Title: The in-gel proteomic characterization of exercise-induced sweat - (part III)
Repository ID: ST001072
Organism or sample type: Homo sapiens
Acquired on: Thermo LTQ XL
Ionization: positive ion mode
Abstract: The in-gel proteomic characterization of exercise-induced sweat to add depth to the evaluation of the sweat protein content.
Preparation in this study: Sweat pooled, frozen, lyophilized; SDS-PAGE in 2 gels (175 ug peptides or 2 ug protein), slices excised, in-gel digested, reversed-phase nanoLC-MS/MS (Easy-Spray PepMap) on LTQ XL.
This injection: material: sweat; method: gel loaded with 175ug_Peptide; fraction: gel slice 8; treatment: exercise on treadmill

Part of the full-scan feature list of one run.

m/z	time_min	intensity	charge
892.779	12.55	4.9e3	-
568.870	12.55	4.6e3	-
1118.744	12.55	4.6e3	-
1153.713	12.55	4.4e3	-
580.864	12.55	3.6e3	-
863.800	12.55	3.4e3	-
810.827	12.55	3.1e3	-
844.816	12.65	1.1e4	-
852.809	12.65	9.0e3	-
1250.703	12.65	8.6e3	-
917.799	12.65	8.5e3	-
1183.731	12.65	8.1e3	-
1163.670	12.65	7.9e3	-
972.774	12.65	7.3e3	-
410.913	12.65	7.1e3	-
1033.709	12.65	6.3e3	-
852.772	12.65	6.2e3	-
594.925	12.65	6.2e3	-
684.839	12.65	5.5e3	-
678.786	12.65	5.2e3	-
841.780	12.65	5.0e3	-
354.895	12.65	3.7e3	-
630.782	12.65	3.5e3	-
1238.753	12.65	3.4e3	-
561.875	12.73	1.1e4	-
700.824	12.73	9.1e3	-
1014.722	12.73	8.5e3	-
1166.669	12.73	7.8e3	-
575.847	12.73	7.8e3	-
854.811	12.73	7.0e3	-
726.828	12.73	6.8e3	-
933.771	12.73	6.6e3	-
988.782	12.73	6.3e3	-
1057.715	12.73	6.2e3	-
974.774	12.73	5.9e3	-
950.793	12.73	4.8e3	-
374.904	12.73	4.4e3	-
1291.678	12.73	4.2e3	-
854.771	12.73	4.2e3	-
392.909	12.86	1.1e4	-
697.850	12.86	1.1e4	-
900.736	12.86	1.1e4	-
1120.743	12.86	8.7e3	-
846.792	12.86	7.3e3	-
839.784	12.86	7.2e3	-
405.953	12.86	6.5e3	-
750.785	12.86	6.4e3	-
705.802	12.86	6.4e3	-
1158.712	12.86	5.9e3	-
814.759	12.86	5.0e3	-
969.800	12.86	4.6e3	-
572.846	12.86	4.3e3	-
1124.719	12.86	3.5e3	-
515.891	12.94	9.6e3	-
718.835	12.94	8.8e3	-
830.782	12.94	8.4e3	-
985.823	12.94	7.8e3	-
1004.754	12.94	7.7e3	-
484.852	12.94	7.4e3	-
588.837	12.94	7.3e3	-
738.819	12.94	6.4e3	-
806.746	12.94	5.9e3	-
1063.730	12.94	5.8e3	-
704.801	12.94	5.0e3	-
488.872	12.94	4.9e3	-
1140.729	12.94	4.1e3	-
984.769	12.97	1.2e4	-
833.825	12.97	1.1e4	-
1026.755	12.97	9.3e3	-
974.813	12.97	8.3e3	-
1082.776	12.97	8.3e3	-
1011.718	12.97	8.0e3	-
578.883	12.97	6.1e3	-
506.896	12.97	6.1e3	-
763.797	12.97	5.5e3	-
1076.760	12.97	5.4e3	-
466.871	12.97	5.1e3	-
787.749	12.97	5.0e3	-
586.875	13.09	1.1e4	-
836.798	13.09	1.0e4	-
590.852	13.09	9.1e3	-
592.818	13.09	8.1e3	-
634.803	13.09	8.0e3	-
897.734	13.09	7.6e3	-
660.875	13.09	7.3e3	-
959.738	13.09	7.3e3	-
680.870	13.09	7.2e3	-
722.850	13.09	7.0e3	-
886.760	13.09	6.6e3	-
1176.696	13.09	6.3e3	-
1105.714	13.09	6.1e3	-
1177.714	13.09	5.8e3	-
1118.706	13.09	5.6e3	-
864.767	13.09	5.4e3	-
706.841	13.18	1.1e4	-
1172.686	13.18	9.9e3	-
602.845	13.18	9.2e3	-
470.886	13.18	8.1e3	-
1240.747	13.18	7.9e3	-
1030.695	13.18	7.4e3	-
720.811	13.18	7.3e3	-
797.796	13.18	6.9e3	-
800.827	13.18	6.8e3	-
868.781	13.18	6.4e3	-
812.763	13.18	6.0e3	-
781.764	13.18	5.2e3	-
494.849	13.18	4.3e3	-
980.791	13.21	9.1e3	-
881.761	13.21	8.2e3	-
756.801	13.21	7.9e3	-
1041.740	13.21	7.8e3	-
669.783	13.21	5.9e3	-
536.832	13.21	5.7e3	-
1086.767	13.21	5.5e3	-
1199.704	13.21	4.9e3	-
1164.670	13.21	4.8e3	-
498.828	13.26	9.4e3	-
833.765	13.26	6.9e3	-
556.887	13.26	6.1e3	-
894.719	13.26	5.9e3	-
1099.758	13.26	5.9e3	-
726.852	13.26	5.5e3	-
568.825	13.26	3.6e3	-
1147.696	13.32	1.0e4	-
816.845	13.32	8.5e3	-
1053.774	13.32	6.1e3	-
360.028	13.32	5.4e3	-
692.863	13.32	5.2e3	-
765.735	13.32	5.0e3	-
496.866	13.32	4.6e3	-
845.757	13.44	3.9e3	-
567.833	13.47	8.1e3	-
808.743	13.47	5.9e3	-
845.791	13.50	7.5e3	-
770.778	13.50	6.7e3	-
614.810	13.50	6.5e3	-
689.829	13.50	5.8e3	-
517.844	13.50	5.6e3	-
560.812	13.50	4.3e3	-
360.915	13.53	7.5e3	-
745.747	13.58	5.7e3	-
857.739	13.58	5.4e3	-
1028.694	13.58	3.8e3	-
761.759	13.60	9.3e3	-
787.748	13.60	8.6e3	-
518.824	13.60	4.2e3	-
587.854	13.60	4.2e3	-
906.753	13.63	6.7e3	-
828.838	13.63	6.0e3	-
541.790	13.63	3.9e3	-
619.806	13.65	9.7e3	-
1244.687	13.65	7.7e3	-
725.867	13.65	6.3e3	-
827.742	13.65	5.4e3	-
822.720	13.65	3.7e3	-
832.761	13.67	7.1e3	-
700.825	13.67	7.1e3	-
724.813	13.73	6.3e3	-
749.764	13.80	6.2e3	-
838.779	13.84	6.5e3	-
674.852	13.84	6.4e3	-
1008.679	13.84	5.9e3	-
1043.665	13.87	5.2e3	-
863.755	13.87	4.9e3	-
421.003	13.89	7.7e3	-
902.732	13.89	7.1e3	-
436.871	13.89	4.8e3	-
620.827	13.91	9.2e3	-
1033.711	13.91	7.3e3	-
1292.688	13.91	3.6e3	-
1036.711	13.93	8.4e3	-
763.798	13.93	7.5e3	-
703.808	13.93	7.4e3	-
676.789	13.93	6.1e3	-
660.876	13.96	5.8e3	-
692.863	13.96	5.1e3	-
1014.723	13.96	5.1e3	-
578.883	13.96	4.9e3	-
403.852	14.01	6.4e3	-
852.770	14.01	3.8e3	-
702.803	14.06	9.7e3	-
814.817	14.06	5.0e3	-
827.808	14.06	4.6e3	-
738.768	14.08	4.3e3	-
536.832	14.08	4.2e3	-
1080.698	14.08	3.9e3	-
586.876	14.10	6.2e3	-
1250.703	14.10	4.0e3	-
770.778	14.13	6.1e3	-
1027.691	14.13	5.7e3	-
756.802	14.13	5.2e3	-
946.802	14.13	5.1e3	-
1072.680	14.13	3.5e3	-
442.846	14.22	5.4e3	-
619.806	14.22	5.4e3	-
517.844	14.22	4.7e3	-
625.784	14.24	7.0e3	-
669.783	14.24	5.8e3	-
631.800	14.24	4.5e3	-
821.726	14.24	3.6e3	-
1063.664	14.25	5.7e3	-
819.718	14.25	5.5e3	-
610.749	14.25	4.4e3	-
582.801	14.31	6.9e3	-
857.741	14.31	5.5e3	-
787.749	14.31	5.3e3	-
1163.666	14.33	7.5e3	-
985.824	14.33	6.2e3	-
436.871	14.33	6.1e3	-
569.824	14.33	5.7e3	-
859.780	14.33	5.0e3	-
665.807	14.33	4.7e3	-
570.827	14.33	4.2e3	-
671.750	14.38	4.6e3	-
823.764	14.44	1.0e4	-
628.786	14.44	8.5e3	-
848.737	14.44	5.3e3	-
703.807	14.44	4.1e3	-
696.787	14.47	7.4e3	-
568.871	14.47	4.8e3	-
592.818	14.47	4.0e3	-
525.847	14.47	3.5e3	-
705.799	14.50	6.4e3	-
838.838	14.50	4.7e3	-
1047.756	14.50	4.1e3	-
738.769	14.55	4.8e3	-
484.853	14.55	4.8e3	-
1017.736	14.55	4.8e3	-
600.864	14.55	3.9e3	-
745.748	14.58	6.2e3	-
614.809	14.58	5.2e3	-
907.688	14.58	5.1e3	-
745.786	14.58	3.6e3	-
362.854	14.60	4.9e3	-
846.751	14.60	3.3e3	-
408.920	14.60	2.9e3	-
874.744	14.66	6.3e3	-
700.825	14.66	5.4e3	-
360.914	14.66	5.2e3	-
727.780	14.66	4.8e3	-
683.742	14.66	3.5e3	-
405.831	14.66	3.2e3	-
881.761	14.68	5.6e3	-
410.914	14.68	4.0e3	-
814.816	14.73	5.7e3	-
872.704	14.73	4.9e3	-
606.771	14.76	6.2e3	-
742.746	14.82	5.9e3	-
421.861	14.82	4.4e3	-
400.862	14.82	3.8e3	-
829.780	14.85	4.0e3	-
405.953	14.85	3.6e3	-
536.831	14.85	3.1e3	-
535.849	14.93	7.8e3	-
1030.692	14.93	5.1e3	-
669.783	14.93	4.2e3	-
968.736	14.93	3.1e3	-
808.743	14.98	3.4e3	-
828.838	15.04	4.3e3	-
693.806	15.06	4.8e3	-
924.719	15.06	4.5e3	-
461.849	15.06	3.8e3	-
425.900	15.06	3.8e3	-
484.852	15.08	4.2e3	-
764.760	15.10	5.7e3	-
674.852	15.10	5.5e3	-
745.747	15.10	5.4e3	-
709.816	15.10	4.6e3	-
846.796	15.10	4.4e3	-
757.744	15.10	3.2e3	-
907.689	15.13	5.4e3	-
598.868	15.13	4.5e3	-
494.849	15.13	4.2e3	-
515.831	15.13	3.5e3	-
587.854	15.16	5.8e3	-
848.733	15.16	4.8e3	-
582.860	15.16	3.7e3	-
569.824	15.21	5.3e3	-
875.746	15.21	5.2e3	-
357.067	15.21	3.9e3	-
801.783	15.24	7.3e3	-
881.761	15.24	6.4e3	-
665.808	15.24	4.8e3	-
360.029	15.24	4.1e3	-
767.774	15.24	3.1e3	-
655.805	15.26	4.9e3	-
645.788	15.26	4.1e3	-
859.780	15.30	4.9e3	-
524.901	15.30	4.6e3	-
775.806	15.30	4.1e3	-
487.823	15.30	3.1e3	-
1521.606	15.35	4.5e3	-
615.829	15.35	4.2e3	-
421.862	15.35	4.1e3	-
540.814	15.35	2.9e3	-
738.770	15.38	6.2e3	-
567.833	15.38	5.0e3	-
844.816	15.38	4.5e3	-
362.853	15.40	4.4e3	-
713.793	15.40	4.3e3	-
510.822	15.40	3.5e3	-
781.763	15.46	3.8e3	-
400.985	15.46	3.6e3	-
724.813	15.48	5.2e3	-
560.812	15.53	5.3e3	-
533.809	15.53	4.3e3	-
860.788	15.53	4.2e3	-
600.865	15.53	4.0e3	-
436.871	15.53	3.7e3	-
434.906	15.53	2.8e3	-
570.827	15.59	4.3e3	-
669.784	15.59	4.1e3	-
506.835	15.62	3.3e3	-
891.716	15.67	4.5e3	-
470.886	15.67	4.2e3	-
582.801	15.67	3.3e3	-
410.914	15.67	2.6e3	-
452.881	15.73	4.4e3	-
654.806	15.74	3.0e3	-
850.832	15.74	2.9e3	-
696.786	15.82	3.5e3	-
1104.774	15.82	3.0e3	-
674.853	15.82	2.9e3	-
745.747	15.93	4.3e3	-
420.863	15.93	3.6e3	-
442.847	15.93	3.4e3	-
598.868	15.93	3.3e3	-
561.875	15.95	4.5e3	-
832.763	16.08	4.3e3	-
709.816	16.08	3.3e3	-
720.812	16.08	3.0e3	-
835.760	16.08	2.7e3	-
617.809	16.08	2.6e3	-
566.889	16.13	5.1e3	-
696.415	16.13	4.3e3	-
702.865	16.13	3.4e3	-
569.824	16.15	6.4e3	-
560.811	16.15	3.3e3	-
567.833	16.17	3.6e3	-
706.841	16.17	3.4e3	-
366.932	16.17	2.9e3	-
553.854	16.19	4.0e3	-
494.849	16.22	5.3e3	-
374.854	16.22	3.4e3	-
781.825	16.22	3.0e3	-
884.763	16.24	3.3e3	-
891.718	16.27	3.8e3	-
421.862	16.27	3.7e3	-
577.899	16.29	5.1e3	-
900.738	16.29	3.7e3	-
598.869	16.31	4.7e3	-
470.873	16.31	4.6e3	-
442.908	16.31	4.3e3	-
400.985	16.31	4.1e3	-
687.790	16.31	2.9e3	-
586.876	16.35	3.9e3	-
442.846	16.37	3.2e3	-
724.814	16.37	3.0e3	-
496.881	16.37	2.2e3	-
352.898	16.39	4.3e3	-
510.821	16.39	2.7e3	-
587.854	16.43	3.7e3	-
750.764	16.43	3.0e3	-
627.784	16.43	3.0e3	-
590.852	16.43	2.8e3	-
600.865	16.43	2.5e3	-
968.799	16.45	3.3e3	-
587.792	16.47	4.8e3	-
696.416	16.47	4.4e3	-
432.896	16.47	2.2e3	-
606.772	16.51	4.0e3	-
783.775	16.51	3.4e3	-
738.770	16.53	3.1e3	-
550.770	16.53	2.1e3	-
1521.765	16.55	4.3e3	-
403.852	16.55	3.7e3	-
484.853	16.58	3.2e3	-
556.888	16.58	2.7e3	-
360.915	16.67	5.6e3	-
570.828	16.67	3.5e3	-
734.845	16.67	3.1e3	-
634.803	16.69	3.0e3	-
665.808	16.69	2.8e3	-
754.806	16.76	3.7e3	-
598.870	16.79	2.8e3	-
442.847	16.83	2.6e3	-
700.824	16.85	4.2e3	-
712.819	16.85	3.9e3	-
764.761	16.90	3.0e3	-
533.809	16.90	2.8e3	-
362.853	16.93	3.6e3	-
421.003	17.04	4.8e3	-
1716.281	17.04	3.6e3	-
400.985	17.08	3.1e3	-
373.900	17.11	4.7e3	-
639.833	17.15	3.6e3	-
556.887	17.15	2.7e3	-
535.849	17.20	5.4e3	-
537.301	17.20	4.0e3	-
360.915	17.22	5.9e3	-
